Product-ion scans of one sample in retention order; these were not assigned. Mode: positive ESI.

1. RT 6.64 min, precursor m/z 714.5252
108.0830 | 46%
117.0866 | 100%
133.0825 | 77%
159.1303 | 37%
166.1262 | 44%
208.1498 | 35%
272.2149 | 37%
281.2451 | 71%
282.2538 | 49%
459.3273 | 31%
711.5154 | 47%
711.5947 | 56%
712.0164 | 39%
714.5194 | 99%

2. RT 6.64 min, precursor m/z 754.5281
177.1134 | 11%
247.8291 | 12%
261.1113 | 11%
297.2842 | 18%
411.3692 | 14%
525.3578 | 8%
554.3708 | 8%
751.5314 | 16%
752.0334 | 20%
752.0594 | 17%
752.4691 | 21%
752.5591 | 25%
752.7452 | 8%
754.5326 | 100%

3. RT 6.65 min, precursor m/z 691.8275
108.0828 | 26%
115.0718 | 42%
117.0883 | 40%
133.0825 | 24%
137.1033 | 26%
166.1236 | 24%
186.1207 | 23%
215.1482 | 19%
233.1777 | 28%
281.2490 | 100%
282.2504 | 24%
291.2160 | 22%
505.3329 | 21%
521.3771 | 33%

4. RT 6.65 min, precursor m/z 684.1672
87.0411 | 60%
99.0744 | 25%
108.0825 | 40%
117.0886 | 100%
137.1041 | 21%
157.1228 | 22%
166.1261 | 38%
175.1338 | 80%
195.1461 | 31%
233.1772 | 59%
234.1812 | 25%
281.2468 | 28%
291.2131 | 42%
664.6292 | 24%

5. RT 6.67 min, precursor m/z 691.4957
108.0821 | 43%
117.0875 | 100%
137.1047 | 23%
157.1204 | 40%
166.1286 | 53%
186.1248 | 41%
215.1480 | 53%
233.1741 | 53%
273.1878 | 41%
281.2490 | 92%
282.2480 | 29%
521.3836 | 64%
522.3888 | 27%
679.4614 | 31%

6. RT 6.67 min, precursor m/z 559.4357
97.0982 | 9%
101.0942 | 9%
167.1808 | 6%
193.1931 | 6%
217.1024 | 7%
305.0847 | 7%
327.2038 | 7%
327.2502 | 39%
328.2588 | 10%
355.2845 | 100%
356.2127 | 7%
356.2930 | 22%
468.7693 | 6%
557.2920 | 6%

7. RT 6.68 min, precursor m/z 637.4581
109.1032 | 4%
159.1345 | 4%
207.1409 | 4%
217.1061 | 4%
236.1681 | 5%
255.2282 | 9%
283.2652 | 10%
307.2724 | 4%
329.2245 | 5%
407.2859 | 7%
634.4068 | 5%
634.5130 | 8%
635.5170 | 16%
637.4569 | 100%

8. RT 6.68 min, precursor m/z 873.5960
115.0729 | 6%
117.0871 | 8%
175.1326 | 6%
200.1306 | 6%
233.1743 | 5%
243.1549 | 5%
262.2061 | 5%
295.2625 | 7%
427.9881 | 5%
795.5461 | 7%
869.6714 | 6%
870.1187 | 5%
871.6202 | 13%
873.5972 | 100%

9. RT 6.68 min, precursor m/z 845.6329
117.0867 | 7%
137.1034 | 9%
157.1212 | 7%
175.1333 | 8%
227.1986 | 7%
228.1968 | 7%
295.2669 | 7%
621.4188 | 7%
841.5873 | 7%
841.6662 | 9%
842.6015 | 16%
842.6841 | 11%
843.6566 | 9%
845.6339 | 100%

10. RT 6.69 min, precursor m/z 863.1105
117.0892 | 76%
157.0999 | 47%
175.1328 | 92%
186.1232 | 70%
215.1433 | 80%
233.1739 | 63%
244.1641 | 65%
273.1880 | 100%
302.2077 | 74%
313.1939 | 42%
505.3419 | 47%
859.5911 | 75%
861.2571 | 44%
861.5991 | 67%

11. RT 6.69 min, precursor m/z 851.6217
99.0766 | 28%
101.0937 | 22%
108.0824 | 42%
117.0870 | 66%
137.1045 | 49%
159.1362 | 22%
166.1267 | 20%
175.1315 | 72%
233.1747 | 100%
262.1915 | 22%
291.2183 | 20%
295.2632 | 33%
848.6331 | 23%
849.6066 | 26%

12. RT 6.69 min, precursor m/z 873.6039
117.0889 | 4%
137.1059 | 3%
175.1338 | 3%
177.1529 | 3%
295.2601 | 6%
302.2117 | 3%
389.2473 | 4%
563.3682 | 3%
869.6615 | 4%
870.1397 | 3%
871.0778 | 4%
871.1283 | 10%
871.6084 | 10%
873.6002 | 100%

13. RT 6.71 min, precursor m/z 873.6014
157.1349 | 2%
175.1332 | 5%
186.1252 | 5%
244.1682 | 4%
295.2659 | 4%
621.4163 | 3%
679.4682 | 3%
795.5385 | 3%
862.6062 | 2%
869.6655 | 3%
870.1250 | 4%
871.1224 | 13%
871.6232 | 17%
873.6024 | 100%

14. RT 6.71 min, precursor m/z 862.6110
117.0875 | 68%
175.1320 | 63%
186.1229 | 93%
215.1475 | 46%
233.1761 | 42%
244.1669 | 55%
273.1862 | 76%
302.2090 | 50%
447.2899 | 65%
505.3337 | 47%
679.4579 | 43%
858.5733 | 44%
859.0797 | 100%
859.5912 | 50%

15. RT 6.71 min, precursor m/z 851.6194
108.0838 | 38%
117.0873 | 88%
137.1004 | 30%
157.1169 | 23%
166.1266 | 25%
175.1293 | 100%
204.1476 | 32%
224.1752 | 20%
231.1600 | 26%
233.1732 | 82%
262.1944 | 22%
291.2137 | 22%
387.2925 | 18%
847.6326 | 44%

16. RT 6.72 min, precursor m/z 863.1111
81.0273 | 35%
101.0926 | 43%
117.0868 | 57%
157.1191 | 38%
175.1296 | 80%
186.1240 | 56%
215.1442 | 59%
233.1750 | 59%
244.1658 | 81%
273.1884 | 100%
331.2302 | 56%
447.2973 | 40%
859.0797 | 40%
861.5932 | 50%

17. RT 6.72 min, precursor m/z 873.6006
157.1188 | 2%
244.1574 | 2%
264.1907 | 2%
447.2914 | 3%
505.3479 | 2%
563.3792 | 3%
795.5421 | 3%
870.0325 | 2%
870.1015 | 2%
870.5923 | 3%
870.6689 | 3%
871.1218 | 8%
871.6085 | 8%
873.5999 | 100%

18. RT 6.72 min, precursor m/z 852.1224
99.0765 | 31%
101.0948 | 34%
108.0823 | 63%
115.0725 | 42%
117.0857 | 54%
137.1045 | 35%
157.1195 | 23%
166.1251 | 41%
175.1307 | 100%
204.1508 | 56%
231.1579 | 23%
233.1752 | 64%
291.2176 | 35%
349.2606 | 34%

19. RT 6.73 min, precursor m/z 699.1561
108.0848 | 27%
117.0882 | 39%
159.1397 | 29%
175.1302 | 27%
233.1756 | 52%
247.8298 | 36%
380.2492 | 30%
389.2596 | 30%
409.2708 | 35%
438.2911 | 30%
467.8075 | 28%
525.3477 | 34%
695.4879 | 100%
696.0015 | 41%

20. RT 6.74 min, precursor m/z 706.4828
101.0910 | 13%
115.0696 | 11%
117.0888 | 22%
159.1352 | 9%
166.1308 | 9%
175.1299 | 31%
233.1755 | 18%
261.1350 | 9%
269.2478 | 10%
281.2429 | 10%
307.2641 | 9%
325.2193 | 14%
365.1402 | 59%
706.4841 | 100%

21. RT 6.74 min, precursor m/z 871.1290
101.0947 | 32%
159.1374 | 48%
175.1356 | 28%
176.1245 | 31%
186.1223 | 49%
262.2063 | 39%
389.2521 | 38%
448.3087 | 30%
563.3832 | 35%
621.4147 | 59%
737.5162 | 35%
795.5335 | 41%
863.6315 | 33%
871.1202 | 100%

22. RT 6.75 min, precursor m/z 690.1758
87.0412 | 33%
108.0822 | 100%
115.0708 | 29%
117.0884 | 57%
137.1057 | 48%
166.1253 | 38%
175.1338 | 69%
186.1236 | 28%
195.1471 | 32%
215.1455 | 42%
233.1742 | 35%
389.2635 | 24%
447.2941 | 22%
505.3289 | 22%

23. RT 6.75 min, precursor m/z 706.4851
81.0262 | 15%
108.0807 | 10%
117.0867 | 17%
137.1040 | 10%
166.1274 | 16%
175.1309 | 20%
215.1469 | 10%
233.1727 | 14%
269.2422 | 18%
283.2598 | 12%
291.2136 | 9%
365.1354 | 47%
409.2680 | 11%
706.4858 | 100%

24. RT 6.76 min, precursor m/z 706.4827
87.0397 | 8%
99.0750 | 12%
101.0917 | 11%
115.0715 | 10%
117.0867 | 14%
137.1045 | 8%
175.1314 | 9%
233.1721 | 12%
251.8174 | 6%
269.2527 | 12%
365.1362 | 38%
366.1490 | 6%
704.4822 | 7%
706.4834 | 100%

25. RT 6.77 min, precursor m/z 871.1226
117.0876 | 98%
157.0977 | 38%
175.1348 | 47%
233.1716 | 43%
235.1636 | 33%
331.7302 | 37%
389.2639 | 34%
505.3304 | 37%
563.3799 | 43%
737.5054 | 66%
863.6088 | 34%
867.5891 | 34%
869.5699 | 33%
871.1254 | 100%

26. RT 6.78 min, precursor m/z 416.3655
109.1088 | 2%
150.0641 | 5%
151.0733 | 49%
152.0736 | 6%
163.0717 | 3%
165.0889 | 3%
191.1068 | 14%
192.1062 | 4%
205.1195 | 3%
265.2773 | 3%
297.0062 | 2%
331.2693 | 2%
373.3354 | 2%
416.3657 | 100%

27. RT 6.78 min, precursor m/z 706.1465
99.0751 | 9%
108.0842 | 8%
117.0867 | 37%
173.1157 | 9%
175.1314 | 24%
195.1490 | 10%
233.1731 | 10%
269.2515 | 16%
281.2473 | 10%
365.1362 | 30%
366.1406 | 20%
496.3310 | 13%
563.3766 | 13%
706.1478 | 100%

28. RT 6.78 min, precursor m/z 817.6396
99.0765 | 7%
117.0874 | 7%
133.0855 | 5%
159.1329 | 5%
167.1342 | 5%
175.1292 | 6%
295.2658 | 6%
355.0762 | 5%
359.0272 | 5%
467.3061 | 8%
813.6447 | 11%
814.6409 | 9%
815.5374 | 10%
817.6370 | 100%

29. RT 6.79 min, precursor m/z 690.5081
108.0821 | 100%
115.0722 | 39%
117.0879 | 79%
137.1044 | 52%
157.1204 | 28%
166.1257 | 49%
175.1302 | 58%
186.1214 | 37%
195.1463 | 25%
195.8063 | 25%
215.1488 | 42%
227.2013 | 29%
233.1753 | 38%
447.2927 | 42%

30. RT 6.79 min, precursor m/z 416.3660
83.0567 | 2%
85.0995 | 2%
150.0648 | 6%
151.0737 | 32%
152.0844 | 4%
165.0889 | 2%
167.1874 | 2%
177.0902 | 2%
191.1062 | 11%
192.1101 | 2%
205.1195 | 2%
214.0400 | 2%
371.2161 | 2%
416.3650 | 100%

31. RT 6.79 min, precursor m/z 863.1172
115.0714 | 48%
117.0868 | 65%
157.1204 | 46%
175.1317 | 57%
186.1240 | 83%
215.1433 | 38%
233.1750 | 65%
244.1674 | 100%
273.1831 | 54%
302.2079 | 66%
447.2964 | 53%
505.3414 | 43%
621.4225 | 76%
679.4574 | 50%

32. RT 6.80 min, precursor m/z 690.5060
108.0817 | 47%
117.0872 | 100%
137.1029 | 53%
157.1225 | 32%
166.1251 | 45%
175.1329 | 64%
186.1251 | 29%
195.8026 | 32%
206.1423 | 25%
215.1449 | 30%
233.1741 | 42%
234.8328 | 21%
273.1928 | 22%
505.3398 | 23%

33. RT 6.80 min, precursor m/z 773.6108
133.0757 | 4%
175.1330 | 9%
269.2541 | 6%
309.2788 | 10%
310.2776 | 6%
694.4883 | 5%
769.6129 | 8%
769.6774 | 14%
770.6250 | 13%
770.6839 | 18%
771.5301 | 7%
771.6058 | 6%
771.6738 | 6%
773.6121 | 100%

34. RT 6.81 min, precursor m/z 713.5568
89.0564 | 13%
99.0756 | 15%
108.0833 | 10%
117.0887 | 20%
157.1160 | 9%
175.1282 | 9%
269.2513 | 26%
281.2458 | 18%
358.2719 | 10%
710.5004 | 34%
710.8034 | 15%
711.0124 | 21%
711.5024 | 15%
713.5550 | 100%

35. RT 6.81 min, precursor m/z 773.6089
89.0568 | 4%
175.1336 | 4%
177.1164 | 4%
215.1467 | 4%
233.1749 | 4%
269.2487 | 4%
270.2502 | 4%
769.5982 | 13%
769.6633 | 9%
770.6165 | 7%
770.6731 | 11%
771.5272 | 9%
771.6895 | 6%
773.6096 | 100%

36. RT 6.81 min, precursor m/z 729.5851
81.0264 | 4%
117.0879 | 7%
159.1338 | 5%
166.1263 | 4%
175.1324 | 10%
233.1718 | 5%
291.2180 | 4%
311.2768 | 4%
685.4183 | 5%
725.5847 | 5%
726.5870 | 11%
727.5355 | 5%
727.6001 | 4%
729.5816 | 100%

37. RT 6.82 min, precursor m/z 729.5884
117.0877 | 8%
159.1377 | 6%
175.1305 | 7%
217.1748 | 4%
233.1719 | 5%
269.2484 | 10%
297.2779 | 5%
311.2954 | 6%
685.4424 | 3%
725.5854 | 3%
726.5953 | 19%
727.5472 | 4%
727.5988 | 5%
729.5826 | 100%

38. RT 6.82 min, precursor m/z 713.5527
108.0823 | 10%
117.0849 | 7%
166.1234 | 8%
175.1308 | 19%
186.1252 | 9%
233.1799 | 9%
269.2492 | 13%
710.5124 | 24%
711.0084 | 25%
711.1393 | 10%
711.4532 | 7%
711.5219 | 22%
711.5677 | 17%
713.5557 | 100%

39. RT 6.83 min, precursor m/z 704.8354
87.0399 | 24%
115.0718 | 21%
117.0876 | 54%
175.1351 | 32%
227.1989 | 19%
233.1779 | 23%
247.8336 | 17%
257.2465 | 21%
267.1782 | 18%
269.2481 | 25%
283.2640 | 56%
291.2168 | 18%
305.8661 | 21%
365.1341 | 100%

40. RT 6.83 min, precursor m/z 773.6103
117.0876 | 17%
175.1328 | 12%
233.1737 | 16%
269.2516 | 11%
309.2780 | 14%
737.5053 | 8%
769.6212 | 11%
769.6703 | 19%
770.6121 | 20%
770.6850 | 15%
771.5261 | 11%
771.6169 | 12%
771.6641 | 13%
773.6121 | 100%

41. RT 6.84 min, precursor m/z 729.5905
101.0944 | 6%
117.0871 | 13%
159.1367 | 11%
175.1338 | 7%
217.1826 | 10%
233.1747 | 5%
269.2423 | 4%
281.2484 | 3%
685.4193 | 4%
725.5932 | 7%
726.5857 | 7%
727.5270 | 4%
727.6051 | 5%
729.5836 | 100%

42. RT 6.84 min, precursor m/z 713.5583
137.1073 | 12%
166.1221 | 12%
175.1326 | 13%
186.1218 | 17%
206.1357 | 9%
233.1741 | 11%
269.2423 | 13%
281.2456 | 10%
710.5031 | 50%
711.0016 | 43%
711.4533 | 12%
711.5185 | 16%
711.5745 | 15%
713.5535 | 100%

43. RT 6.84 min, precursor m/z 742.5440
99.0780 | 22%
101.0912 | 23%
108.0822 | 24%
115.0741 | 22%
117.0871 | 92%
137.1063 | 32%
159.1354 | 31%
175.1317 | 75%
176.1352 | 26%
207.1470 | 22%
233.1725 | 39%
291.2138 | 35%
739.6080 | 100%
740.6069 | 69%

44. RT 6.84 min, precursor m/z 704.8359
108.0827 | 46%
117.0876 | 50%
175.1326 | 32%
176.1361 | 17%
227.2000 | 14%
233.1771 | 20%
281.2440 | 16%
283.2581 | 19%
305.8730 | 15%
365.1367 | 100%
366.1452 | 19%
554.8710 | 17%
679.4486 | 17%
704.8381 | 16%

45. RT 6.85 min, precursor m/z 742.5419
99.0768 | 27%
101.0916 | 21%
108.0839 | 46%
115.0717 | 16%
117.0882 | 87%
137.1031 | 27%
166.1237 | 19%
175.1327 | 86%
204.1525 | 21%
217.1789 | 14%
233.1746 | 55%
291.2199 | 20%
739.6077 | 100%
740.6010 | 50%

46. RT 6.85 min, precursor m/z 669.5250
159.1346 | 11%
219.2159 | 9%
233.1771 | 13%
281.2487 | 23%
311.2911 | 18%
365.1398 | 23%
495.2699 | 9%
649.6380 | 13%
652.6255 | 22%
653.6293 | 11%
666.6146 | 9%
666.9854 | 11%
667.5458 | 37%
669.5283 | 100%

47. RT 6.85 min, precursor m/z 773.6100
87.0383 | 5%
117.0881 | 7%
133.0833 | 9%
161.1149 | 6%
175.1326 | 7%
177.1090 | 6%
215.1515 | 5%
269.2463 | 11%
309.2829 | 9%
769.6141 | 12%
769.6641 | 11%
770.6666 | 13%
771.5403 | 5%
773.6085 | 100%

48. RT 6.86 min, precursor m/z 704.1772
108.0826 | 33%
115.0713 | 39%
117.0885 | 100%
133.0812 | 39%
166.1277 | 47%
175.1327 | 51%
195.1343 | 26%
227.2024 | 58%
281.2530 | 29%
283.2580 | 44%
365.1372 | 87%
467.8171 | 26%
496.3251 | 33%
701.4651 | 26%

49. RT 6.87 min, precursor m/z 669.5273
89.0554 | 3%
99.1145 | 5%
117.0896 | 5%
281.2447 | 14%
282.2772 | 4%
286.2735 | 4%
309.2784 | 6%
325.1926 | 4%
652.6260 | 9%
666.6071 | 4%
666.6520 | 6%
666.7051 | 4%
667.5518 | 12%
669.5287 | 100%

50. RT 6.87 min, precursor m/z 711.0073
87.0408 | 23%
108.0831 | 32%
117.0887 | 42%
137.1012 | 25%
175.1336 | 69%
233.1740 | 24%
365.1390 | 53%
366.1382 | 32%
707.1503 | 69%
707.4876 | 50%
708.0034 | 27%
708.5203 | 53%
708.5966 | 49%
711.0103 | 100%

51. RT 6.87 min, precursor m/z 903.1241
175.1322 | 6%
283.2631 | 8%
405.9901 | 9%
450.3422 | 6%
796.5530 | 6%
894.5265 | 8%
899.6321 | 11%
899.9665 | 10%
900.1558 | 8%
900.6492 | 15%
900.7386 | 7%
901.1193 | 11%
901.6111 | 30%
903.1246 | 100%

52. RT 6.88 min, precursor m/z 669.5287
159.1370 | 7%
175.1132 | 4%
189.9791 | 3%
281.2469 | 7%
311.2990 | 3%
365.1398 | 5%
652.6149 | 5%
653.6193 | 3%
666.5710 | 3%
666.6327 | 8%
667.4277 | 3%
667.5520 | 10%
668.0280 | 4%
669.5297 | 100%

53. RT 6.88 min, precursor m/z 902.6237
156.0912 | 4%
186.1252 | 4%
215.1455 | 6%
233.1755 | 6%
506.3374 | 4%
679.4684 | 4%
796.5445 | 4%
899.1392 | 6%
899.6252 | 6%
899.9654 | 8%
900.1379 | 7%
900.2949 | 5%
900.6355 | 23%
902.6217 | 100%

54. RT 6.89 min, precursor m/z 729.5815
117.0866 | 11%
133.0815 | 5%
159.1359 | 5%
175.1294 | 8%
233.1829 | 5%
269.2485 | 21%
270.2493 | 6%
273.1813 | 5%
309.2820 | 6%
685.4413 | 5%
725.6124 | 5%
726.5918 | 16%
727.5944 | 6%
729.5850 | 100%

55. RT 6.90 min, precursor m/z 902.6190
99.0614 | 3%
117.0863 | 5%
133.0840 | 3%
215.1553 | 3%
308.1993 | 3%
331.2201 | 4%
447.2960 | 6%
899.6287 | 4%
899.7037 | 5%
900.1486 | 9%
900.2926 | 6%
900.6266 | 7%
900.6956 | 3%
902.6241 | 100%

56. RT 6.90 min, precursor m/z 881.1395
99.0795 | 28%
108.0807 | 21%
115.0704 | 30%
117.0888 | 38%
137.1028 | 36%
159.1334 | 20%
175.1301 | 75%
204.1522 | 63%
215.1643 | 24%
217.1018 | 32%
233.1758 | 100%
291.2142 | 26%
320.7544 | 24%
877.6702 | 28%

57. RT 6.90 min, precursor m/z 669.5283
209.0124 | 5%
225.1512 | 4%
269.2497 | 4%
281.2506 | 6%
309.2847 | 4%
336.3125 | 5%
365.1389 | 7%
634.5948 | 6%
652.6210 | 9%
656.4438 | 4%
667.5411 | 5%
667.6497 | 4%
667.7878 | 4%
669.5261 | 100%

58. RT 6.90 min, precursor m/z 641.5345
133.0828 | 10%
177.1126 | 11%
236.1658 | 8%
281.2262 | 8%
283.2624 | 9%
325.1978 | 19%
337.1044 | 16%
343.0981 | 7%
357.2346 | 8%
602.5905 | 9%
621.5980 | 8%
639.1782 | 8%
639.5251 | 10%
641.5276 | 100%

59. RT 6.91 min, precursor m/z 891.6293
117.0882 | 74%
157.1203 | 40%
186.1244 | 54%
215.1425 | 59%
233.1742 | 40%
244.1655 | 97%
273.1857 | 100%
447.3019 | 39%
505.3425 | 76%
621.4228 | 57%
679.4658 | 40%
737.4957 | 50%
795.5432 | 44%
888.0958 | 45%

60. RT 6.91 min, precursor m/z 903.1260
87.0387 | 5%
101.0945 | 3%
175.1289 | 3%
283.2608 | 4%
291.2157 | 4%
795.5255 | 3%
795.5726 | 3%
899.6219 | 5%
899.9594 | 5%
900.1425 | 5%
900.6409 | 16%
901.1453 | 8%
901.6220 | 19%
903.1251 | 100%

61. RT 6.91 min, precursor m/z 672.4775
144.0922 | 4%
159.1369 | 7%
167.1341 | 6%
175.1326 | 6%
265.2540 | 5%
281.2446 | 8%
373.0496 | 5%
389.2997 | 4%
483.3618 | 5%
669.3247 | 5%
669.5219 | 60%
670.0187 | 6%
670.5283 | 52%
672.4782 | 100%

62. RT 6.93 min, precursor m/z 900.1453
157.1175 | 46%
159.1372 | 60%
175.1324 | 88%
186.1214 | 48%
216.1686 | 36%
233.1756 | 60%
244.1652 | 67%
383.3756 | 56%
459.2733 | 40%
505.3372 | 49%
563.3799 | 67%
679.4599 | 39%
737.5079 | 46%
900.1478 | 100%

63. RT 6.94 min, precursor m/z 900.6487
99.0796 | 16%
117.0870 | 25%
157.0996 | 35%
159.1374 | 19%
175.1317 | 48%
177.1140 | 33%
217.1818 | 24%
244.1645 | 36%
447.2991 | 36%
505.3320 | 31%
737.4971 | 21%
897.6907 | 23%
899.1298 | 18%
900.6415 | 100%

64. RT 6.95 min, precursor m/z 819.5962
115.0726 | 4%
117.0837 | 4%
149.0570 | 3%
176.1289 | 3%
233.1753 | 3%
295.2697 | 6%
309.2902 | 4%
384.3716 | 2%
439.2894 | 3%
815.5480 | 4%
815.6260 | 6%
816.6328 | 11%
817.6361 | 11%
819.5926 | 100%

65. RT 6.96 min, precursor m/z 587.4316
108.0816 | 100%
116.9584 | 11%
117.0879 | 69%
157.1193 | 16%
166.1246 | 23%
175.1319 | 34%
204.1533 | 17%
233.1728 | 33%
251.1821 | 12%
263.2498 | 21%
558.0135 | 76%
584.4446 | 12%
585.5995 | 12%
585.6552 | 12%

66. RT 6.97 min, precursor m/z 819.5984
108.0828 | 10%
117.0884 | 11%
155.1013 | 7%
159.1374 | 6%
166.1268 | 7%
175.1264 | 7%
233.1764 | 9%
295.2685 | 14%
764.5163 | 6%
815.6230 | 15%
816.6266 | 16%
817.6384 | 22%
818.0515 | 7%
819.5966 | 100%

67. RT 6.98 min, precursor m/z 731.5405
117.0899 | 6%
133.0854 | 3%
137.1282 | 2%
144.0764 | 2%
175.1355 | 3%
269.2479 | 4%
291.2006 | 2%
309.2768 | 4%
311.3150 | 2%
397.3311 | 2%
727.5436 | 2%
728.0109 | 3%
729.5721 | 5%
731.5416 | 100%

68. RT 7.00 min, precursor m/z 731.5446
101.0950 | 2%
152.0897 | 1%
175.1304 | 3%
233.1723 | 2%
269.2447 | 3%
309.2837 | 3%
563.3770 | 2%
650.9509 | 1%
710.5591 | 1%
727.5965 | 2%
728.5945 | 3%
729.5899 | 5%
729.8013 | 1%
731.5443 | 100%

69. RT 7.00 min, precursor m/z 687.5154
87.0400 | 13%
99.0766 | 12%
108.0833 | 20%
117.0876 | 43%
137.1034 | 20%
166.1287 | 14%
175.1319 | 36%
186.1252 | 10%
195.1471 | 17%
233.1728 | 17%
291.2175 | 10%
625.3814 | 11%
685.4903 | 12%
687.5145 | 100%

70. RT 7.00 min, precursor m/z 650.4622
117.0898 | 8%
159.1311 | 5%
174.1609 | 3%
265.1952 | 3%
281.2447 | 10%
295.0688 | 4%
335.1496 | 3%
337.1045 | 100%
338.1099 | 19%
339.1101 | 6%
647.5131 | 4%
647.9947 | 7%
648.4315 | 9%
650.4627 | 61%

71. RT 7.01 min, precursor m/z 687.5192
87.0387 | 6%
99.0757 | 6%
108.0820 | 16%
115.0713 | 8%
117.0876 | 27%
137.1031 | 10%
157.1229 | 4%
159.1392 | 5%
166.1262 | 5%
175.1314 | 17%
233.1722 | 13%
625.3798 | 4%
685.4355 | 4%
687.5169 | 100%

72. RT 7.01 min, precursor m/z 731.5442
99.0780 | 3%
101.0891 | 5%
117.0853 | 9%
269.2469 | 8%
309.2786 | 5%
310.2966 | 3%
311.2908 | 4%
337.1049 | 4%
384.3651 | 4%
724.9257 | 3%
727.5851 | 4%
728.5017 | 4%
729.5829 | 13%
731.5417 | 100%

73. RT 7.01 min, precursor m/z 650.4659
175.1296 | 5%
213.1274 | 4%
225.1727 | 5%
282.2499 | 5%
337.1059 | 100%
338.1119 | 13%
353.2138 | 4%
371.1700 | 4%
466.4528 | 4%
647.4306 | 4%
647.9912 | 6%
648.4394 | 9%
648.4866 | 6%
650.4686 | 54%

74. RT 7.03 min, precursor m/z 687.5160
99.0768 | 7%
108.0837 | 11%
115.0714 | 11%
117.0870 | 17%
137.1041 | 11%
166.1252 | 10%
175.1319 | 19%
215.1465 | 5%
233.1782 | 7%
269.2456 | 5%
625.3818 | 6%
685.4349 | 5%
686.0038 | 6%
687.5173 | 100%

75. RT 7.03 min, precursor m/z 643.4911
85.0965 | 2%
89.0571 | 1%
117.0874 | 1%
151.1487 | 2%
157.1089 | 1%
216.0509 | 2%
294.0426 | 1%
327.1940 | 1%
389.2868 | 1%
395.2384 | 1%
622.6210 | 2%
640.6332 | 4%
641.5193 | 2%
643.4914 | 100%

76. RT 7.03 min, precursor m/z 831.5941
81.0267 | 4%
117.0931 | 5%
133.0816 | 6%
175.1408 | 7%
283.2622 | 10%
284.8732 | 4%
295.2599 | 5%
356.7837 | 4%
429.3731 | 6%
828.6514 | 5%
829.0273 | 6%
829.6384 | 4%
830.0801 | 5%
831.5941 | 100%

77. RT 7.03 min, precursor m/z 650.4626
281.2511 | 7%
309.1959 | 4%
337.1047 | 100%
338.1060 | 23%
339.1251 | 6%
573.4290 | 4%
647.3450 | 5%
647.4393 | 10%
647.9846 | 7%
648.4312 | 4%
648.4812 | 7%
648.6348 | 7%
648.9324 | 8%
650.4662 | 80%

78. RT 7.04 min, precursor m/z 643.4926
117.0854 | 2%
133.0820 | 2%
159.1372 | 1%
233.1514 | 1%
281.2505 | 1%
282.2845 | 2%
283.2639 | 3%
338.0983 | 1%
622.6058 | 2%
623.6127 | 2%
640.6191 | 3%
641.4924 | 2%
641.5532 | 2%
643.4920 | 100%

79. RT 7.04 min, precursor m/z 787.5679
115.0681 | 4%
117.0886 | 8%
133.0854 | 5%
137.0999 | 4%
159.1371 | 5%
175.1304 | 10%
233.1703 | 14%
253.8424 | 5%
293.2020 | 4%
295.2634 | 9%
349.2577 | 5%
783.5383 | 5%
785.6765 | 4%
787.5665 | 100%

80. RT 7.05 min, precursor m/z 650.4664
133.0824 | 3%
137.1273 | 3%
217.1825 | 5%
227.2046 | 3%
281.2547 | 4%
328.2355 | 4%
337.1044 | 100%
338.1136 | 14%
647.9931 | 8%
648.4346 | 10%
648.5182 | 4%
650.4643 | 43%

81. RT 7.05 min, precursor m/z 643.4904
117.0888 | 2%
171.0125 | 2%
177.1092 | 2%
244.2170 | 2%
269.2475 | 2%
276.1674 | 2%
281.2492 | 4%
441.2728 | 2%
559.5151 | 2%
622.6040 | 3%
640.5348 | 3%
640.6214 | 6%
641.5352 | 4%
643.4914 | 100%

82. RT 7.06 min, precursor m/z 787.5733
99.0802 | 4%
115.0741 | 6%
117.0868 | 13%
133.0796 | 4%
159.1347 | 7%
175.1340 | 7%
215.1658 | 4%
270.7219 | 3%
291.2202 | 4%
295.2637 | 7%
331.2099 | 4%
422.7959 | 3%
783.6140 | 5%
787.5671 | 100%

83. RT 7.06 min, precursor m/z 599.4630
178.9968 | 5%
213.0105 | 3%
247.8360 | 4%
365.1349 | 3%
366.1466 | 3%
398.1925 | 3%
558.0054 | 3%
578.5861 | 11%
579.5955 | 5%
596.6050 | 6%
597.2919 | 4%
597.5050 | 5%
597.6049 | 3%
599.4656 | 100%

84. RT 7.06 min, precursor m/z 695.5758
108.0814 | 22%
117.0869 | 19%
137.1058 | 13%
166.1228 | 18%
175.1320 | 15%
177.1158 | 13%
224.1700 | 21%
233.1728 | 22%
235.1671 | 16%
273.1887 | 12%
389.2525 | 12%
563.3766 | 13%
693.6172 | 15%
695.5778 | 100%

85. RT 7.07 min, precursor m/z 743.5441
87.0399 | 5%
99.0748 | 10%
108.0836 | 12%
115.0721 | 8%
117.0878 | 31%
137.1051 | 10%
166.1245 | 11%
175.1306 | 29%
195.1470 | 7%
204.1565 | 6%
233.1756 | 22%
291.2196 | 9%
741.5851 | 6%
743.5450 | 100%

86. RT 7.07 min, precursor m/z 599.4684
137.1057 | 4%
155.1465 | 4%
283.2676 | 6%
311.0970 | 4%
352.3994 | 4%
355.2842 | 8%
365.1399 | 6%
383.3273 | 6%
411.3688 | 4%
449.2978 | 4%
578.5885 | 6%
579.5930 | 7%
597.5053 | 6%
599.4673 | 100%

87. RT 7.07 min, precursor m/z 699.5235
108.0854 | 5%
117.0882 | 14%
137.1034 | 6%
159.1343 | 6%
175.1316 | 11%
186.1235 | 8%
233.1736 | 6%
235.1557 | 4%
438.7897 | 7%
467.3099 | 5%
695.5763 | 14%
696.5826 | 23%
697.5856 | 6%
699.5134 | 100%

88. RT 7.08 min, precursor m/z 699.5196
115.0702 | 3%
117.0884 | 5%
175.1333 | 14%
215.1456 | 3%
247.8242 | 6%
267.1826 | 3%
291.2130 | 3%
438.2860 | 4%
467.3055 | 4%
617.4728 | 5%
695.5795 | 5%
696.5861 | 15%
697.5832 | 6%
699.5164 | 100%

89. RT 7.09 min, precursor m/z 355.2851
95.0819 | 8%
103.0725 | 9%
111.0752 | 7%
133.9722 | 7%
177.1076 | 7%
197.9704 | 7%
213.1601 | 7%
227.0634 | 9%
239.1829 | 8%
270.0906 | 12%
289.0375 | 8%
293.0942 | 7%
321.2628 | 8%
355.2840 | 100%

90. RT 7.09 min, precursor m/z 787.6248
81.0238 | 7%
87.0389 | 6%
117.0875 | 16%
159.1341 | 13%
175.1292 | 9%
233.1721 | 15%
261.1102 | 15%
273.1825 | 7%
295.2640 | 11%
313.2202 | 7%
783.5443 | 11%
783.6347 | 7%
784.5323 | 8%
787.6268 | 100%

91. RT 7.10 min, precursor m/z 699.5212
108.0830 | 5%
117.0874 | 8%
137.1029 | 4%
166.1265 | 3%
173.0774 | 3%
267.1755 | 3%
269.2410 | 3%
642.4340 | 3%
679.4634 | 2%
695.5803 | 8%
696.5842 | 12%
697.4468 | 3%
697.5491 | 3%
699.5195 | 100%

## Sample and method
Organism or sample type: Homo sapiens
Instrument: maXis
Sample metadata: clinical group: healthy; material: skin
Dataset: DrugMetabolism
Keywords: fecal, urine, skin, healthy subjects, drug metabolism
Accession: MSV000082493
